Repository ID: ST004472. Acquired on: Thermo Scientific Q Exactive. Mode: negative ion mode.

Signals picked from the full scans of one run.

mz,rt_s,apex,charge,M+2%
299.050,168,7.1e4,-,-
136.991,168,6.9e4,-,-
203.868,168,6.7e4,-,-
180.041,168,5.8e4,-,-
333.228,169,2.4e5,1,-
451.170,169,2.1e5,-,-
457.186,169,1.4e5,-,-
148.906,169,1.3e5,-,-
433.011,169,9.9e4,-,-
199.133,169,9.6e4,-,-
211.786,169,6.7e4,-,-
459.202,169,6.6e4,-,-
136.863,169,5.8e4,-,-
224.056,169,5.2e4,-,-
215.014,169,1.3e5,-,-
421.154,169,1.1e5,-,-
213.784,169,1.0e5,-,-
357.014,169,1.0e5,-,-
445.186,169,9.1e4,-,-
283.418,169,9.0e4,-,-
409.272,169,8.5e4,-,-
215.781,169,7.9e4,-,-
473.545,169,6.8e4,-,-
257.733,169,6.4e4,-,-
213.088,169,6.0e4,-,-
415.305,169,5.0e4,-,-
178.050,169,5.0e4,-,-
113.024,169,5.0e4,-,-
119.976,169,5.0e4,-,-
126.056,169,4.8e4,-,-
165.055,170,2.3e5,-,-
196.025,170,1.1e5,-,-
149.060,170,9.8e4,-,-
166.014,170,8.6e4,-,-
130.931,170,8.5e4,-,-
242.176,170,7.3e4,-,-
115.939,170,6.8e4,-,-
133.065,170,5.9e4,-,-
118.004,170,5.6e4,-,-
213.015,170,5.3e4,-,-
197.093,170,4.8e4,-,-
185.081,170,4.7e4,-,-
159.066,170,4.1e4,-,-
101.024,170,2.3e5,-,-
448.173,170,1.3e5,-,-
373.295,170,8.9e4,-,-
209.067,170,8.9e4,-,-
99.925,170,7.0e4,-,-
465.103,170,7.0e4,-,-
200.092,170,5.6e4,-,-
627.519,170,5.0e4,-,-
149.024,170,4.8e4,-,-
250.144,170,4.7e4,-,-
132.929,170,4.4e4,-,-
259.731,170,4.3e4,-,-
213.149,170,4.2e4,-,-
185.118,170,4.2e4,-,-
445.199,171,4.2e5,1,-
385.178,171,1.1e5,-,-
301.005,171,9.5e4,-,-
144.066,171,8.1e4,-,-
250.981,171,7.6e4,-,-
299.259,171,6.4e4,-,-
114.019,171,6.3e4,-,-
286.911,171,5.2e4,-,-
467.101,171,4.8e4,-,-
295.085,171,4.5e4,-,-
142.087,172,4.0e5,-,-
167.037,172,3.7e5,-,-
182.045,172,2.1e5,-,-
255.171,172,7.4e4,-,-
118.918,172,7.0e4,-,-
454.050,172,6.5e4,-,-
127.003,172,5.2e4,-,-
166.062,172,4.3e4,-,-
318.166,172,4.2e4,-,-
218.045,172,2.6e5,1,-
336.898,172,1.3e5,-,-
95.010,172,6.2e4,-,-
136.015,172,4.6e4,-,-
121.004,172,4.3e4,-,-
226.061,173,3.9e5,-,-
150.009,173,7.0e4,-,-
136.026,174,7.0e4,-,-
157.040,174,4.8e4,-,-
94.951,174,4.2e4,-,-
129.092,175,2.3e5,-,-
107.050,175,4.9e4,-,-
491.358,175,2.4e5,1,-
389.539,175,1.1e5,-,-
431.337,175,8.6e4,1,-
164.972,175,6.8e4,-,-
242.038,175,4.9e4,-,-
405.285,175,4.5e4,-,-
241.039,176,3.5e5,-,-
195.033,176,6.8e4,-,-
301.060,176,5.5e4,-,-
463.327,176,4.3e5,1,4
167.037,178,1.5e5,-,-
217.061,178,1.1e5,-,-
181.035,178,4.2e4,-,-
146.024,178,3.4e5,1,-
155.082,178,6.5e4,-,-
122.024,179,4.5e4,-,-
154.014,179,2.6e5,1,-
100.004,179,1.0e5,-,-
128.071,179,4.4e4,-,-
146.061,180,1.3e5,1,-
159.058,180,4.2e4,-,-
139.007,181,9.4e4,-,-
219.105,181,7.1e4,-,-
311.150,181,6.1e4,-,-
380.032,181,4.8e4,-,-
157.997,182,2.0e5,-,-
158.123,182,1.9e5,-,-
171.102,182,8.1e4,-,-
272.883,183,6.7e4,-,-
885.548,183,5.5e4,1,-
157.997,184,3.4e5,1,-
766.538,184,1.2e5,1,12
150.001,184,6.3e4,-,-
158.124,185,3.9e5,1,-
134.894,186,2.1e5,-,-
242.176,186,1.2e5,-,-
251.013,186,1.1e5,-,-
181.077,186,9.8e4,-,-
136.891,186,8.6e4,-,-
71.013,186,7.3e4,-,-
108.045,186,6.2e4,-,-
98.024,186,2.8e5,1,-
167.061,186,1.1e5,-,-
224.067,186,9.9e4,-,-
250.981,186,8.6e4,-,-
84.020,186,6.4e4,-,-
157.087,186,5.7e4,-,-
120.056,186,5.1e4,-,-
868.605,186,4.1e4,1,-
208.934,187,3.7e5,-,-
172.040,187,2.4e5,1,-
85.029,187,1.7e5,-,-
92.025,187,1.5e5,-,-
210.931,187,1.3e5,-,-
241.073,187,9.7e4,-,-
242.103,187,7.4e4,-,-
222.052,187,6.9e4,-,-
235.181,187,6.3e4,-,-
117.055,187,4.6e4,-,-
840.574,187,4.2e4,1,-
149.001,188,2.0e5,-,-
91.022,188,1.0e5,-,-
239.032,188,8.9e4,-,-
94.951,188,8.1e4,-,-
137.024,188,8.1e4,-,-
95.010,188,7.1e4,-,-
167.020,188,6.5e4,-,-
242.007,188,4.6e4,-,-
112.040,188,4.5e4,-,-
170.082,188,4.4e4,-,-
201.099,188,4.1e4,-,-
224.165,188,2.1e5,1,-
125.899,188,1.7e5,-,-
148.906,188,1.1e5,-,-
127.897,188,9.6e4,-,-
286.912,188,8.2e4,-,-
113.035,188,5.9e4,-,-
141.067,188,5.5e4,-,-
186.077,188,4.4e4,-,-
97.040,189,5.9e4,-,-
110.024,189,4.6e4,-,-
236.953,189,1.0e5,-,-
106.041,189,5.5e4,-,-
237.950,189,4.9e4,-,-
125.900,190,2.4e5,-,-
194.905,190,2.3e5,-,-
96.977,190,1.9e5,-,-
95.010,190,8.9e4,-,-
176.983,190,5.4e4,-,-
125.035,190,4.5e4,-,-
90.971,191,5.0e4,-,-
99.020,191,4.3e4,-,-
105.989,191,4.5e5,-,-
232.979,191,2.2e5,-,-
157.997,191,1.8e5,-,-
156.991,191,8.5e4,-,-
292.891,191,5.3e4,-,-
355.977,191,4.7e4,-,-
197.993,191,4.5e4,-,-
313.930,192,2.7e5,1,11
155.947,192,9.3e4,-,-
111.020,192,9.3e4,-,-
204.970,192,5.0e4,-,-
278.000,193,3.0e5,-,-
146.908,193,2.8e5,-,-
146.966,193,2.6e5,-,-
174.954,193,1.2e5,-,-
215.837,193,9.2e4,-,-
217.003,193,6.1e4,-,-
201.025,193,5.3e4,-,-
156.944,193,5.1e4,-,-
173.957,193,1.9e5,1,-
